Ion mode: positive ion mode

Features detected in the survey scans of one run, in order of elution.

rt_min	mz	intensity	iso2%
15.20	369.285	1.5e1	-
15.20	661.574	1.4e1	-
15.20	687.599	1.4e1	-
15.21	529.209	5.3e1	-
15.21	634.587	3.9e1	-
15.21	624.593	2.5e1	-
15.21	569.544	1.9e1	-
15.21	991.446	1.6e1	-
15.21	304.958	1.3e1	-
15.22	223.985	5.1e1	-
15.22	494.439	3.2e1	-
15.22	642.560	2.1e1	-
15.22	497.444	1.6e1	-
15.22	611.558	1.4e1	-
15.23	524.485	5.2e1	-
15.23	520.444	4.3e1	-
15.23	670.570	2.7e1	-
15.23	658.569	2.1e1	-
15.23	794.504	1.7e1	-
15.23	555.533	1.7e1	-
15.24	223.979	4.4e1	-
15.24	644.558	3.2e1	-
15.24	591.522	2.6e1	-
15.24	337.251	2.1e1	-
15.24	927.165	1.3e1	-
15.25	580.532	4.2e1	-
15.25	574.485	3.6e1	-
15.25	563.487	2.5e1	-
15.25	532.442	2.4e1	-
15.25	600.506	2.3e1	-
15.25	472.300	2.2e1	-
15.25	522.466	4.2e1	-
15.25	622.568	4.1e1	-
15.25	582.548	3.4e1	-
15.25	453.756	3.4e1	-
15.25	558.448	2.5e1	-
15.25	541.509	2.5e1	-
15.25	657.576	1.6e1	-
15.25	158.986	1.4e1	-
15.25	513.496	1.3e1	-
15.26	589.201	7.2e1	-
15.26	541.167	6.0e1	-
15.26	144.986	5.2e1	-
15.26	101.014	4.1e1	-
15.26	138.981	2.9e1	-
15.26	468.430	2.3e1	-
15.26	103.959	2.1e1	-
15.27	576.502	5.3e1	-
15.27	590.514	4.7e1	-
15.27	508.450	3.9e1	-
15.27	146.979	2.9e1	-
15.27	692.650	2.5e1	-
15.27	483.444	1.6e1	-
15.28	471.302	6.8e1	-
15.28	596.570	4.3e1	-
15.28	523.477	2.5e1	-
15.28	146.985	2.2e1	-
15.28	659.581	2.2e1	-
15.29	594.558	5.3e1	-
15.29	604.534	4.4e1	-
15.29	799.455	4.0e1	-
15.29	636.594	3.7e1	-
15.29	245.874	3.5e1	-
15.29	110.021	3.3e1	-
15.29	525.489	2.7e1	-
15.29	511.469	2.2e1	-
15.29	449.227	1.9e1	-
15.29	665.625	1.8e1	-
15.29	428.279	1.7e1	-
15.29	497.457	1.6e1	-
15.29	580.166	1.5e1	-
15.29	413.247	1.5e1	-
15.29	601.514	1.5e1	-
15.30	538.498	6.3e1	-
15.30	393.179	4.1e1	-
15.30	660.595	2.6e1	-
15.30	674.600	2.4e1	-
15.30	504.424	1.9e1	-
15.30	229.137	1.6e1	-
15.30	301.138	1.4e1	-
15.31	371.082	7.8e1	-
15.31	536.483	5.7e1	-
15.31	552.512	5.6e1	-
15.31	596.229	5.3e1	-
15.31	529.218	3.7e1	-
15.31	142.993	3.4e1	-
15.31	600.495	3.0e1	-
15.31	584.461	2.7e1	-
15.31	484.458	2.1e1	-
15.31	617.532	2.0e1	-
15.31	113.519	1.6e1	-
15.31	145.954	5.0e1	-
15.31	314.254	3.0e1	-
15.31	531.243	3.0e1	-
15.31	558.458	2.9e1	-
15.31	224.980	1.2e1	-
15.32	223.984	4.2e1	-
15.32	546.459	3.7e1	-
15.32	494.445	2.7e1	-
15.32	467.250	2.6e1	-
15.32	498.463	2.6e1	-
15.32	684.573	1.7e1	-
15.33	606.552	4.7e1	-
15.33	522.463	4.5e1	-
15.33	142.990	3.7e1	-
15.33	586.486	3.3e1	-
15.33	621.575	2.8e1	-
15.33	605.526	2.8e1	-
15.33	715.124	2.4e1	-
15.33	453.754	2.4e1	-
15.33	575.497	2.1e1	-
15.33	651.611	2.0e1	-
15.33	338.325	1.9e1	-
15.33	158.960	1.6e1	-
15.34	186.981	5.6e1	-
15.34	270.263	3.6e1	-
15.34	573.464	2.2e1	-
15.34	518.430	2.2e1	-
15.34	422.328	2.2e1	-
15.34	244.876	1.5e1	-
15.35	564.506	6.7e1	-
15.35	101.512	4.2e1	-
15.35	506.443	3.5e1	-
15.35	656.567	2.2e1	-
15.35	137.966	1.5e1	-
15.35	102.095	1.4e1	-
15.36	427.272	7.8e1	-
15.36	484.443	2.0e1	-
15.36	625.579	1.9e1	-
15.36	566.522	5.7e1	-
15.36	186.977	5.5e1	-
15.36	674.606	3.1e1	-
15.36	652.640	2.6e1	-
15.36	543.168	2.3e1	-
15.36	102.510	1.4e1	-
15.36	185.987	1.3e1	-
15.37	524.473	5.6e1	-
15.37	580.538	5.2e1	-
15.37	546.448	3.4e1	-
15.37	558.473	3.3e1	-
15.37	539.489	3.2e1	-
15.37	664.613	2.7e1	-
15.37	156.994	2.1e1	-
15.37	244.882	1.9e1	-
15.37	663.607	1.8e1	-
15.37	273.153	1.6e1	-
15.37	559.457	1.3e1	-
15.38	672.588	2.8e1	-
15.38	515.333	2.8e1	-
15.39	622.576	6.2e1	-
15.39	538.500	5.9e1	-
15.39	610.568	4.5e1	-
15.39	567.526	2.9e1	-
15.39	553.505	2.8e1	-
15.39	680.628	2.3e1	-
15.39	117.964	2.2e1	-
15.39	730.646	1.6e1	-
15.39	516.403	1.5e1	-
15.39	539.164	1.5e1	-
15.39	679.639	1.3e1	-
15.40	536.473	6.6e1	-
15.40	646.585	4.1e1	-
15.40	140.961	1.7e1	-
15.40	442.417	1.4e1	-
15.41	101.075	6.6e1	-
15.41	538.491	6.3e1	-
15.41	144.984	5.5e1	-
15.41	636.585	4.7e1	-
15.41	560.477	4.2e1	-
15.41	630.550	3.8e1	-
15.41	586.470	2.7e1	-
15.41	609.567	2.5e1	-
15.41	629.519	1.7e1	-
15.42	548.478	5.5e1	-
15.42	588.510	4.6e1	-
15.42	591.526	3.2e1	-
15.42	508.246	2.9e1	-
15.42	676.632	2.5e1	-
15.42	555.523	2.3e1	-
15.42	100.961	2.3e1	-
15.42	495.442	1.8e1	-
15.42	113.970	1.8e1	-
15.42	167.987	1.6e1	-
15.42	599.496	1.4e1	-
15.42	578.512	6.4e1	-
15.42	624.587	5.2e1	-
15.42	563.491	3.5e1	-
15.42	642.535	3.3e1	-
15.42	556.539	2.9e1	-
15.42	528.498	2.1e1	-
15.42	521.435	1.9e1	-
15.43	608.567	5.7e1	-
15.43	165.990	4.2e1	-
15.43	617.529	3.1e1	-
15.43	114.016	2.5e1	-
15.44	383.261	5.7e1	-
15.44	145.954	4.9e1	-
15.44	602.508	4.1e1	-
15.44	678.639	3.4e1	-
15.44	635.580	3.3e1	-
